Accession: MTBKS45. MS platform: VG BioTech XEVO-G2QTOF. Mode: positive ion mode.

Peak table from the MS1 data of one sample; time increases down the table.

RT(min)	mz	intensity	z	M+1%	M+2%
0.82	1134.439	3.7e2	1	38	-
0.82	274.872	3.6e2	-	-	-
0.82	1173.440	3.3e2	-	-	-
0.82	1384.340	3.0e2	-	-	-
0.82	1174.464	2.6e2	-	-	-
0.82	1005.518	6.0e2	1	50	-
0.82	1090.481	3.9e2	-	-	-
0.82	378.929	3.3e2	-	-	-
0.82	459.766	4.0e2	-	-	-
0.82	231.989	4.0e2	-	-	-
0.82	462.781	3.9e2	-	-	-
0.82	1008.503	2.7e2	-	-	-
0.82	800.586	3.2e2	-	-	-
0.82	966.529	2.8e2	-	-	-
0.82	548.722	3.4e2	-	-	-
0.82	628.792	2.9e2	-	-	-
0.82	718.631	2.8e2	-	-	-
0.82	962.517	2.6e2	-	-	-
0.83	545.733	3.7e2	-	-	-
0.83	550.700	3.1e2	-	-	-
0.83	214.840	2.8e2	-	-	-
0.83	296.802	4.3e2	-	-	-
0.83	376.938	3.9e2	-	-	-
0.83	716.620	6.4e2	-	-	-
0.83	601.761	4.3e2	-	-	-
0.83	634.651	4.3e2	-	-	-
0.83	754.804	3.3e2	-	-	-
0.83	603.775	3.1e2	-	-	-
0.83	840.757	2.6e2	-	-	-
0.83	548.694	5.4e2	-	-	-
0.83	504.913	4.6e2	-	-	-
0.83	418.729	4.0e2	-	-	-
0.83	466.730	3.1e2	-	-	-
0.83	517.803	6.0e2	-	-	-
0.83	534.699	5.3e2	-	-	-
0.83	550.691	4.6e2	-	-	-
0.83	463.093	2.9e2	-	-	-
0.83	215.077	2.7e2	-	-	-
0.83	630.807	2.7e2	-	-	-
0.84	265.924	6.4e2	-	-	-
